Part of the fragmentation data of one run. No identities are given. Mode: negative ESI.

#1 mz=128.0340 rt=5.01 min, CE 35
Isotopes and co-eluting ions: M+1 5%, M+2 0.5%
53.067:33 59.996:45 100.990:48 112.039:100

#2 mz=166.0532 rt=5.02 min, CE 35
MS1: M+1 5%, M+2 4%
79.956:33 80.964:3 166.053:100

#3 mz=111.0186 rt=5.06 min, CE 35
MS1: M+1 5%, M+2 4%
68.994:100 69.033:9 72.081:6 73.893:6 85.028:6

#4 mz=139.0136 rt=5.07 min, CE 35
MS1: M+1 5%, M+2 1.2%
67.029:7 95.024:100

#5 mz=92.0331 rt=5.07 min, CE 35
74.022:2 84.948:1 85.016:1 90.018:1 92.033:100

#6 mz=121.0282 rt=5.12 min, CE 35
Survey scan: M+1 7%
50.498:1 53.582:1 64.198:1 68.618:1 73.208:1 93.033:6 97.181:1 108.021:2 108.393:1 121.028:100

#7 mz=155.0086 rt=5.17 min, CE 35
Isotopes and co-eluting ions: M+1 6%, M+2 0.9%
111.019:100 155.009:3

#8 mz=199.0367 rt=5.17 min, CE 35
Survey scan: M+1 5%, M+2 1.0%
62.963:100 80.973:28 128.995:7 199.037:100

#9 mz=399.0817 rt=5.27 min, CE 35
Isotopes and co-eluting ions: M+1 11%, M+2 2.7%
62.963:14 199.037:100

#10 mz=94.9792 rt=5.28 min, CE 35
76.969:100 94.979:59

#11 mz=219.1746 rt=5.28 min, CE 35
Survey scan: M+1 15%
219.083:1 219.118:1 219.131:1 219.175:100 219.255:1

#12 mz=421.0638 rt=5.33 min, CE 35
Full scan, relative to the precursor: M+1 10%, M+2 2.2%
62.963:14 199.037:100

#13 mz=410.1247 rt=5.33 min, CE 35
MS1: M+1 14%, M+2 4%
62.963:20 199.037:100

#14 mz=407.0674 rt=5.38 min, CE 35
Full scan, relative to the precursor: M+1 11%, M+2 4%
62.963:54 80.973:16 199.037:69 207.023:5 225.033:4 270.995:11 279.125:3 325.086:19 343.097:100 389.058:17

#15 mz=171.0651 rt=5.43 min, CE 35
78.957:10 98.955:12 102.956:10 111.007:16 111.080:15 120.965:9 127.111:12 129.091:75 134.069:9 154.946:100 154.959:31

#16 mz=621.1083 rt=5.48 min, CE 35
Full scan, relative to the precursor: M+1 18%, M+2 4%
62.963:5 199.037:100 421.062:3

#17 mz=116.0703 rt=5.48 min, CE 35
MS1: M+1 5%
72.044:1 74.023:1 98.023:1 116.070:100

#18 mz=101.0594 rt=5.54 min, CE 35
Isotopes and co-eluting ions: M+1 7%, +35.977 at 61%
57.033:55 59.012:100 59.024:19 59.049:6 73.028:9 74.036:5

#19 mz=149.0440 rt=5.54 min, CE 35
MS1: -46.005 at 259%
59.012:19 73.028:28 75.007:16 78.958:19 81.928:10 89.023:37 101.023:12 119.034:14 131.033:13 149.044:100

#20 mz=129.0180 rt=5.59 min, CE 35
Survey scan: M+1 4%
57.033:28 58.992:100 67.018:60 68.994:85 85.028:19 129.018:7

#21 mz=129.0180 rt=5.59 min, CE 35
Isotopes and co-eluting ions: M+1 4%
50.056:15 59.024:44 69.931:26 72.919:18 87.044:65 88.039:100

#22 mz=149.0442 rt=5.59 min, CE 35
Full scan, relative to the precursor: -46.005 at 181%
51.342:48 62.963:69 80.361:48 91.371:45 108.019:100 136.016:69

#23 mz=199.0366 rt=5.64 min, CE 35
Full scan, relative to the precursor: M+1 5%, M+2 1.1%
62.963:98 80.973:27 199.037:100

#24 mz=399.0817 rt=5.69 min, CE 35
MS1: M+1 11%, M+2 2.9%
62.963:14 199.037:100

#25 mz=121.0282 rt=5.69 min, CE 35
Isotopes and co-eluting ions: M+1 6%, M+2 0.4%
93.033:7 115.919:2 121.028:100

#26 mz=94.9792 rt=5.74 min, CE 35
76.969:100 94.979:59

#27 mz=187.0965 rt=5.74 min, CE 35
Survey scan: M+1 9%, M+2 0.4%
97.064:6 125.096:100 187.096:36

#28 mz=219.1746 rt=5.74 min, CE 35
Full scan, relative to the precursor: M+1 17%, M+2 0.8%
219.077:1 219.132:1 219.139:1 219.175:100 219.259:1

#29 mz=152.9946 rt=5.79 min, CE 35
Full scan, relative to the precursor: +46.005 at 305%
59.012:5 62.963:55 68.013:8 78.957:5 80.973:100 81.929:4 83.049:4 84.008:23 111.019:66 112.003:6 137.982:28

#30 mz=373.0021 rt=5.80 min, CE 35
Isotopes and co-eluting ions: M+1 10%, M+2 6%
62.963:20 80.973:4 199.037:100

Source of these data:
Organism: Mus musculus
Mass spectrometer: Thermo Q Exactive Orbitrap
Preparation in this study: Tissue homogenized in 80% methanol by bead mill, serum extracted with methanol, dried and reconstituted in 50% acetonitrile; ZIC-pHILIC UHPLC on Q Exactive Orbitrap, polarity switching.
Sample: treatment: 13C-glucose infusion of dam for 3 hours; health: diabetic pregnancy (hyperglycemic); material: fetal heart; genotype: Akita diabetic dam; time: embryonic day 10
Data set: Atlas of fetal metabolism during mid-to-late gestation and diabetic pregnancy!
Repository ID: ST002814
